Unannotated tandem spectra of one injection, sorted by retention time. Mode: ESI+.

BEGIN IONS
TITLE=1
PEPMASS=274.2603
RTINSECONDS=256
88.0429 6
98.9433 3
105.0400 7
106.0547 8
130.9747 6
148.9858 3
187.0078 3
212.2196 5
218.0879 5
230.2314 4
256.2482 25
257.2516 5
274.2612 100
END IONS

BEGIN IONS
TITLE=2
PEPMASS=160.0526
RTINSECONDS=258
74.9764 7
83.9824 10
92.9892 22
98.9916 5
103.0247 6
111.9992 12
115.0257 23
117.0295 12
121.0060 9
130.0385 100
131.0411 7
132.0539 34
142.0409 14
143.0499 32
144.0502 7
148.9862 9
158.0398 7
160.0538 29
END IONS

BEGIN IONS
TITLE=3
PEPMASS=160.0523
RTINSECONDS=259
74.9734 6
82.9470 4
91.0232 6
92.9894 18
111.9986 9
112.9641 9
115.0266 26
117.0293 13
121.0060 5
130.0387 100
132.0526 12
142.0433 6
143.0471 28
160.0520 23
END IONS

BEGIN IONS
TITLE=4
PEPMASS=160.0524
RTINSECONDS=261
82.9475 8
92.9901 14
111.9990 13
112.9619 7
115.0255 21
117.0283 25
130.0390 100
130.9753 5
131.0450 18
132.0548 37
142.0416 8
143.0474 26
148.9863 9
160.0531 35
END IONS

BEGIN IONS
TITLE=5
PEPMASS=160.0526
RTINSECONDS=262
92.9892 22
115.0255 22
117.0286 16
118.0323 5
130.0390 100
130.9757 8
131.0442 12
132.0540 28
142.0389 15
143.0492 34
148.9870 6
160.0515 42
END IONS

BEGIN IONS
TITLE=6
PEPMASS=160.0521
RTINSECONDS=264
83.9817 10
92.9886 32
98.9887 5
103.0243 10
112.0000 25
115.0257 18
117.0293 19
130.0396 100
130.9746 9
131.0427 13
132.0549 41
142.0398 9
143.0481 42
148.9853 6
158.0360 6
160.0526 31
END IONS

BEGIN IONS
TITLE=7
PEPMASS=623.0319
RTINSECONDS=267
289.9309 7
290.9167 6
331.9435 12
351.9513 9
353.9445 5
373.9566 5
393.9638 27
395.9602 5
413.9705 14
415.9658 14
455.9830 20
457.9798 7
475.9899 24
477.9843 39
540.0039 100
541.0061 9
558.0151 31
623.0316 88
END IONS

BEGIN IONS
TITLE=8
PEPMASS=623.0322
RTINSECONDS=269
269.9229 5
287.9333 5
289.9319 5
331.9440 14
351.9504 9
353.9466 6
393.9642 20
395.9594 5
413.9702 13
415.9662 13
455.9828 21
457.9792 6
475.9900 20
477.9856 39
540.0042 100
541.0051 9
558.0143 34
623.0323 96
END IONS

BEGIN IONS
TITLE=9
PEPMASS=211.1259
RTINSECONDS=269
70.0300 57
72.0088 8
72.0459 7
86.0645 19
92.9882 9
98.0291 100
110.0297 11
114.0617 47
130.9764 12
138.1013 76
148.9884 10
153.0408 14
154.0491 85
155.0541 12
166.0982 10
183.1286 54
194.0992 8
211.1250 86
END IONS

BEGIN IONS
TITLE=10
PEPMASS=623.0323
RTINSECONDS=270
287.9329 4
289.9312 6
291.9254 4
331.9433 11
351.9516 9
353.9470 7
393.9634 21
413.9703 12
415.9677 13
455.9819 18
457.9787 6
475.9895 19
477.9854 36
540.0037 100
541.0063 10
558.0149 31
623.0314 88
END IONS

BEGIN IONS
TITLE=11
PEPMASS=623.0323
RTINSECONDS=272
269.9229 5
289.9300 5
331.9441 13
333.9404 5
351.9523 7
353.9454 5
393.9642 21
395.9573 4
413.9702 15
415.9676 13
455.9825 19
457.9785 5
475.9904 20
477.9852 36
540.0041 100
541.0048 9
558.0164 32
623.0316 89
END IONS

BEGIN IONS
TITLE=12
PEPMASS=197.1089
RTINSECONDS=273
70.0302 24
72.0459 21
98.0294 44
100.0450 6
111.9960 4
112.0833 4
124.0847 33
135.0674 4
136.9929 5
137.0442 6
141.1158 16
153.0439 21
154.0501 100
155.0529 12
169.1117 34
180.0794 11
195.0903 5
197.1083 24
END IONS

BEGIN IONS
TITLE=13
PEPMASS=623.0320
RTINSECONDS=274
269.9222 4
287.9342 4
289.9299 7
290.9145 4
331.9437 13
351.9510 9
353.9473 4
393.9642 23
413.9707 11
415.9661 12
455.9815 21
457.9789 5
475.9906 21
477.9855 38
540.0046 100
541.0063 8
558.0151 30
623.0318 94
END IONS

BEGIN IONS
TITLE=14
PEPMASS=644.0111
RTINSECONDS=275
86.0662 9
115.0572 6
189.0681 7
229.0863 6
397.1755 8
437.1884 100
438.1877 27
453.2358 6
644.0129 34
END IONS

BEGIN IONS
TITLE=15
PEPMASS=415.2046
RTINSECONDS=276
91.0224 7
107.0558 9
110.0421 4
119.0579 100
120.0614 21
130.9770 8
135.0546 12
136.0558 5
148.9870 11
154.0589 3
167.0006 4
223.0285 4
END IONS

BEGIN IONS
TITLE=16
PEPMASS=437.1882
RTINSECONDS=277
110.0418 3
120.0514 3
130.9761 5
148.9846 3
303.1086 4
397.1734 59
398.1747 9
415.1820 7
437.1866 100
END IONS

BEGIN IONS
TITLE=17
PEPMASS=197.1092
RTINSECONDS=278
70.0305 64
72.0453 20
92.9899 4
98.0289 63
100.0446 10
111.9997 11
121.0006 9
124.0846 57
125.0889 7
137.0455 4
141.1146 19
152.0815 4
153.0419 24
154.0503 100
169.1114 37
180.0801 7
195.0929 4
197.1080 39
END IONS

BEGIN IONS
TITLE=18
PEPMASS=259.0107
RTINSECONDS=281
98.9442 6
100.9601 5
118.9738 4
130.9752 100
148.9879 55
152.9797 3
166.9575 8
166.9994 23
168.9561 4
184.9681 6
185.0158 3
186.9658 5
217.0548 5
END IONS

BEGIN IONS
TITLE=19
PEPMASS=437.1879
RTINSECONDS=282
130.9728 5
148.9859 3
167.0017 3
183.1273 3
211.1245 4
303.1110 10
304.1146 3
437.1890 100
END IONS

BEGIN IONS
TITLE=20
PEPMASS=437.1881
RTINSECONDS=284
123.0595 3
130.9764 4
148.9892 4
303.1093 10
437.1870 100
END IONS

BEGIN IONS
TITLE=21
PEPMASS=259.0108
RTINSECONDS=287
98.9454 7
112.9631 12
118.9748 11
130.9750 100
131.9784 5
148.9881 64
166.9994 25
184.9699 6
185.0102 5
229.0478 5
END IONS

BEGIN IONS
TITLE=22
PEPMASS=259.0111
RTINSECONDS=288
98.9428 7
100.9598 5
112.9621 18
118.9730 6
120.0550 5
130.9752 100
148.9876 61
166.9551 7
167.0014 44
184.9659 11
223.0334 5
END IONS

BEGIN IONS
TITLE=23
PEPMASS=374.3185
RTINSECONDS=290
130.9749 12
148.9877 9
167.0015 6
223.0306 3
255.2172 100
256.2212 21
257.2201 3
374.3174 2
END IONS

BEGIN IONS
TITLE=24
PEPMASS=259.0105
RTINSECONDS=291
70.0304 4
74.9424 4
98.9461 4
112.9628 13
116.9563 4
120.0542 5
130.9754 100
136.0484 4
148.9876 60
166.9575 9
167.0008 27
168.9508 10
184.9665 9
223.0298 5
END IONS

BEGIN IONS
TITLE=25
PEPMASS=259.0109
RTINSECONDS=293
112.9617 5
118.9730 4
130.9756 100
148.9881 75
149.9922 4
154.0488 3
166.9560 9
167.0002 17
184.9670 7
186.9720 5
202.9798 4
END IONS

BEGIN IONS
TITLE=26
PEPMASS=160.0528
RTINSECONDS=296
82.9481 7
92.9897 6
103.0239 4
111.9988 5
115.0252 13
117.0297 11
118.0351 5
128.0212 5
130.0386 100
132.0567 11
142.0380 6
143.0479 22
148.9905 5
160.0521 20
END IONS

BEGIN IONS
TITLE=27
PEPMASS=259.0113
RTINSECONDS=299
98.9437 8
100.9589 6
112.9610 13
130.9751 100
148.9878 74
166.9600 5
167.0021 29
184.9658 7
186.9714 6
END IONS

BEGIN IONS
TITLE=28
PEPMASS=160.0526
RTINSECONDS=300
83.9819 9
92.9900 26
103.0243 5
115.0251 22
117.0289 14
130.0391 100
131.0424 7
132.0551 29
142.0407 8
143.0482 21
160.0528 39
END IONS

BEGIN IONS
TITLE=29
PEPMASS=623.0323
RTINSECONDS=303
269.9231 5
289.9299 10
331.9437 11
333.9395 5
351.9500 9
353.9450 5
393.9627 22
395.9577 5
413.9705 13
415.9664 14
455.9826 22
457.9790 6
475.9886 24
477.9853 40
540.0038 100
541.0063 9
558.0151 35
623.0316 93
END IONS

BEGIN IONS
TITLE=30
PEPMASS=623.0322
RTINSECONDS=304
269.9218 5
287.9354 5
289.9312 7
331.9428 13
351.9496 10
353.9464 5
373.9536 5
393.9639 24
413.9710 13
415.9659 14
455.9825 19
457.9774 6
475.9897 21
477.9847 37
540.0035 100
541.0048 10
558.0152 34
623.0322 86
END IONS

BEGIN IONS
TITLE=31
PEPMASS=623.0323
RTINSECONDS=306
269.9226 5
289.9315 7
331.9429 13
333.9387 5
351.9503 9
353.9475 5
373.9567 6
393.9639 23
413.9718 13
415.9665 13
455.9832 18
457.9764 7
475.9902 22
477.9855 37
540.0040 100
541.0065 8
558.0146 33
623.0322 87
END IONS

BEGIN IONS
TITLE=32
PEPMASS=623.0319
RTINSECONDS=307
287.9341 5
289.9304 7
291.9249 5
331.9442 14
351.9512 8
353.9474 5
393.9631 21
395.9588 5
413.9698 14
415.9659 14
455.9828 19
457.9793 7
475.9890 20
477.9861 39
540.0036 100
541.0070 9
558.0156 32
623.0315 89
END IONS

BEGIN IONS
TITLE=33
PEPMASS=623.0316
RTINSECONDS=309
125.9646 5
289.9316 8
290.9167 5
331.9436 15
351.9521 9
393.9625 26
395.9607 6
413.9702 17
415.9657 13
455.9810 21
457.9778 7
475.9901 23
477.9850 41
478.9821 5
540.0038 100
541.0068 9
558.0149 34
623.0322 89
END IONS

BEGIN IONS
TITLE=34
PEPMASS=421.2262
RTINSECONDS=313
98.9444 26
118.9726 16
130.9744 100
146.9574 37
148.9868 71
167.0005 42
203.0256 12
206.9523 10
211.1257 20
221.0363 41
321.1324 50
322.1367 18
329.9471 9
331.9435 10
393.9576 12
419.1750 86
421.2260 76
END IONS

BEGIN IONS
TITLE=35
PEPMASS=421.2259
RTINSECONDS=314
98.9461 13
112.9629 18
130.9760 84
146.9573 100
147.9597 15
148.9877 87
167.0007 30
203.0251 23
205.0223 13
211.1278 15
221.0362 49
247.9010 11
290.9104 11
321.1315 97
322.1421 14
323.1389 10
419.1725 42
421.2279 96
END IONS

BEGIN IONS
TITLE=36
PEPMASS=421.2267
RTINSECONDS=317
112.9622 30
130.9754 100
148.9889 57
166.9996 54
211.1268 23
353.9449 15
393.9684 25
END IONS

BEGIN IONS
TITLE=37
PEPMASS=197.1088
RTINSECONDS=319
70.0305 43
72.0475 18
98.0284 43
100.0455 8
121.0468 7
124.0849 46
141.1125 7
149.0856 6
153.0411 5
154.0506 100
169.1103 30
180.0862 5
195.0935 10
197.1099 46
END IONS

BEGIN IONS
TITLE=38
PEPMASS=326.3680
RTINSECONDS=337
115.0084 3
186.2019 26
187.2033 4
326.3675 100
END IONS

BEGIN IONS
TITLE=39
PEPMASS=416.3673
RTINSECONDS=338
88.0435 8
114.0629 10
119.0559 3
132.0759 85
133.0793 11
148.9864 4
150.0889 14
283.2502 6
311.2830 100
312.2875 31
313.2949 3
413.2842 2
416.3663 23
END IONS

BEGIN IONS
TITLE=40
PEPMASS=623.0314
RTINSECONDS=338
269.9233 5
289.9310 9
331.9447 14
333.9404 6
351.9502 10
353.9476 6
373.9571 6
393.9633 24
413.9699 18
415.9664 16
455.9820 21
457.9784 7
475.9903 24
477.9850 46
540.0032 100
541.0076 11
558.0157 33
623.0311 91
END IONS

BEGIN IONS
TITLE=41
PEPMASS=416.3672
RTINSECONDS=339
88.0420 3
114.0628 14
132.0755 90
133.0782 13
150.0887 9
311.2827 100
312.2864 29
416.3675 27
END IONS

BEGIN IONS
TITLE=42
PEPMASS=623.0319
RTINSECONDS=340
269.9227 4
287.9351 4
289.9323 9
290.9162 4
291.9276 5
331.9442 14
351.9510 11
393.9635 24
413.9706 15
415.9665 14
455.9839 19
457.9796 6
475.9903 22
477.9856 38
540.0042 100
541.0063 8
558.0157 31
623.0316 96
END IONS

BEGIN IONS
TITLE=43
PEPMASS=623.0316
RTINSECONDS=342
289.9295 7
331.9428 13
333.9395 5
351.9509 9
353.9470 5
393.9629 23
413.9699 14
415.9651 14
455.9826 22
457.9778 7
475.9889 20
477.9858 41
540.0042 100
541.0063 9
558.0159 32
619.4403 8
620.4430 9
623.0319 86
END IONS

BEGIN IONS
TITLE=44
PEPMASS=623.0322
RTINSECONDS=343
125.9637 5
287.9333 5
289.9306 8
331.9436 16
333.9387 6
351.9502 11
393.9634 28
413.9702 19
415.9657 13
455.9819 21
457.9776 7
475.9892 26
477.9845 44
540.0040 100
541.0077 11
558.0142 37
620.4429 7
623.0316 92
END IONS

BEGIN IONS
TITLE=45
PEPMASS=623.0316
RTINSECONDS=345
289.9299 7
311.9354 4
331.9441 14
351.9507 9
373.9576 4
393.9636 22
413.9711 15
415.9639 11
455.9832 20
457.9789 5
475.9894 24
477.9857 36
540.0040 100
541.0078 9
558.0150 32
619.4440 5
620.4424 7
623.0316 85
END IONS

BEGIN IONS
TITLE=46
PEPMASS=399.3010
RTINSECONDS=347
148.9907 4
311.2799 5
397.1715 5
399.3022 100
END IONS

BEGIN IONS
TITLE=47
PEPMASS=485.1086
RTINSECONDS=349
228.2134 16
485.1099 100
END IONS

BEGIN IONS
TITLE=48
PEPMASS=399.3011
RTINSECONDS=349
311.2826 22
325.1606 3
397.1741 7
399.3023 100
END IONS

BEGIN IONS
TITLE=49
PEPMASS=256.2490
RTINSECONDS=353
74.0251 5
88.0443 13
93.0374 3
97.0686 3
102.0610 8
116.0783 10
130.9742 3
148.9861 3
256.2478 100
END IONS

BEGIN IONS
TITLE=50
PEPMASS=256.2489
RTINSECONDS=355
71.0492 2
88.0429 7
95.0542 2
102.0623 11
116.0789 2
123.0533 2
148.9875 2
172.1478 2
200.1828 3
211.0311 2
212.2204 2
256.2484 100
END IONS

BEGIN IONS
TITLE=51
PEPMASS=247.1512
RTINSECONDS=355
83.0269 5
98.0311 12
103.0236 8
120.0548 11
124.0598 100
148.0626 27
153.0435 5
154.0503 29
165.0908 19
END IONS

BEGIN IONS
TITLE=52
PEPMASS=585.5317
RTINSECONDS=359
199.1487 4
255.2204 7
283.2529 5
284.2500 4
304.2496 100
305.2497 19
437.1929 6
558.0115 3
END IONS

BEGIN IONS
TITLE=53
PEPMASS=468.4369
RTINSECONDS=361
84.0484 8
102.0614 11
123.0905 11
311.2840 82
312.2860 12
328.3106 26
368.3466 100
369.3480 23
468.4388 56
END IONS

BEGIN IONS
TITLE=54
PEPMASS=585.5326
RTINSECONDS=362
255.2179 13
283.2640 5
287.0073 4
304.2488 100
305.2516 23
437.1941 8
494.2679 5
558.0184 13
END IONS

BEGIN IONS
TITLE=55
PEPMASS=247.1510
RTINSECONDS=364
83.0275 7
98.0296 6
107.0306 7
120.0531 22
124.0597 100
148.0637 27
154.0505 17
165.0860 5
END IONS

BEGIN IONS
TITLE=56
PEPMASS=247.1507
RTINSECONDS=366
103.0265 6
120.0535 33
124.0599 100
125.0612 5
148.0620 20
154.0486 20
189.0940 5
END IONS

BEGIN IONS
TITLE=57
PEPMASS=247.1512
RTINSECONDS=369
107.0290 7
120.0526 31
124.0598 100
125.0634 11
148.0629 28
153.0428 5
154.0502 24
165.0892 6
189.0951 6
END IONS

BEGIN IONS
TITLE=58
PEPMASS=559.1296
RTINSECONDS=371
559.1301 100
559.5139 5
END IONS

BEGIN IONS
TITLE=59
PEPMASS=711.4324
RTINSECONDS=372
194.9808 7
198.9558 3
223.1147 5
257.1605 3
455.1868 7
511.2859 8
512.2846 4
513.2919 3
535.4033 8
536.3956 3
537.4900 13
538.4861 4
543.3985 5
709.4504 5
711.4293 100
END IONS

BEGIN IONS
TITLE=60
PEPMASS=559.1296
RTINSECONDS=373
301.0409 4
559.1287 100
END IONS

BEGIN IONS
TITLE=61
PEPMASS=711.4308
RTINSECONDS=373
194.9825 14
223.1149 6
299.2390 4
313.2551 6
455.1892 5
511.2845 14
512.3029 4
521.4147 6
535.4031 9
537.4875 17
543.4116 6
709.4397 6
711.4321 100
END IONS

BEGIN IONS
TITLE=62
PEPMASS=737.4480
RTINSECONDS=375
198.9581 5
455.1806 7
456.1916 2
537.3041 8
538.3078 4
561.4134 9
644.0122 12
645.0198 3
734.3691 2
735.5196 2
737.4489 100
END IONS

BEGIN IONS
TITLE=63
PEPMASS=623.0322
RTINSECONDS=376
269.9221 5
287.9361 5
289.9312 6
329.9467 5
331.9445 13
351.9499 10
393.9641 24
395.9593 5
413.9709 13
415.9666 14
455.9822 22
457.9799 8
475.9891 23
477.9849 39
540.0041 100
541.0062 9
558.0148 33
623.0315 87
END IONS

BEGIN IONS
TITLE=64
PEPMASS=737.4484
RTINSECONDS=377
115.0068 5
198.9528 4
223.1116 4
455.1844 9
456.1901 4
509.3071 3
537.3019 10
538.3021 7
561.4083 13
562.4160 6
565.5192 6
644.0076 15
645.0072 4
737.4448 100
END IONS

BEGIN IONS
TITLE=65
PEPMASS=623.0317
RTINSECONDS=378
287.9364 4
289.9312 7
329.9483 5
331.9441 15
351.9510 10
353.9490 5
373.9557 4
393.9634 24
413.9717 15
415.9651 14
455.9829 20
457.9777 7
475.9892 22
477.9853 38
540.0037 100
541.0074 9
558.0156 31
623.0314 89
END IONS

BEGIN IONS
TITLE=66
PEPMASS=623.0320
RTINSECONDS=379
269.9236 5
289.9301 7
291.9276 5
329.9472 5
331.9439 13
351.9498 10
353.9474 5
393.9629 22
413.9710 15
415.9660 12
455.9822 18
457.9782 6
475.9897 24
477.9850 35
540.0037 100
541.0079 9
558.0136 29
623.0312 89
END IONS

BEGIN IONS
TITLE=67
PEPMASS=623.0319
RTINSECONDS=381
269.9230 4
287.9352 5
289.9303 7
291.9257 5
329.9459 5
331.9440 12
351.9506 8
393.9638 22
413.9696 12
415.9658 13
455.9836 19
457.9781 6
475.9901 20
477.9845 37
540.0035 100
541.0072 8
558.0161 32
623.0319 89
END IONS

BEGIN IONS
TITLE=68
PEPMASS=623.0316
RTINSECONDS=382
125.9650 6
289.9308 7
290.9141 5
291.9267 5
331.9431 12
333.9400 5
351.9490 11
393.9632 23
413.9716 15
415.9662 14
455.9830 21
457.9778 8
475.9899 23
477.9859 39
540.0030 100
541.0062 11
558.0150 32
623.0312 90
END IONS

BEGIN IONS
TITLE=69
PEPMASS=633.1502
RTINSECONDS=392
184.8690 2
223.0466 2
225.0455 2
357.0630 4
360.0177 2
633.1484 100
END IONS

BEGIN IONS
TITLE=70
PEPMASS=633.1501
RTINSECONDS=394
184.8657 1
223.0463 3
225.0433 2
226.0311 1
267.9887 1
285.0017 1
285.9973 1
286.9950 2
299.0498 2
301.0461 2
302.0460 1
355.0590 2
356.0634 2
357.0585 4
358.0621 1
374.0780 1
431.0831 1
633.1494 100
END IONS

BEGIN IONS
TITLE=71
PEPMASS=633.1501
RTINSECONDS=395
73.0128 2
167.0348 3
224.0481 1
225.0344 2
236.1122 2
284.9930 2
285.9998 2
286.9968 4
299.0509 3
300.0539 2
301.0433 2
355.0602 3
356.0583 1
357.0543 4
631.3984 1
631.4598 2
633.1494 100
END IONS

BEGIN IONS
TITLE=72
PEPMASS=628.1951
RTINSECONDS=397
73.0126 16
167.0328 16
223.0485 42
225.0285 39
281.0411 20
284.9944 39
285.9962 24
286.9966 17
299.0500 56
300.0509 23
301.0476 15
355.0602 100
356.0630 67
357.0607 32
359.0180 32
360.0192 15
372.0927 15
625.0309 43
END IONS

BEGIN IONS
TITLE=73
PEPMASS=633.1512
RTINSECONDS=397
158.9378 3
223.0435 5
266.9900 3
286.0010 4
301.0493 5
356.0587 3
357.0620 5
633.1498 100
END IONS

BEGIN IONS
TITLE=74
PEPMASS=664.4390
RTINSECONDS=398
136.0365 3
158.9403 3
242.8326 3
283.2508 22
311.2827 25
551.3236 4
565.5179 4
622.0291 3
662.4856 3
664.4388 100
END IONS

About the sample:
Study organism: Skin microbe isolates
Mass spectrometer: impact HD
Preparation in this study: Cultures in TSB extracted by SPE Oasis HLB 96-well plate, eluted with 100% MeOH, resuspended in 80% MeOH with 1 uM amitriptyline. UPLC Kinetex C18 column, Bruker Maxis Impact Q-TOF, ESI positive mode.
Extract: SPE HLB, 100% MeOH elution
Material: culture extract of skin isolate
Setting: human skin isolate
Medium: TSB
Data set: Human Skin Microbiome Isolates
Keywords: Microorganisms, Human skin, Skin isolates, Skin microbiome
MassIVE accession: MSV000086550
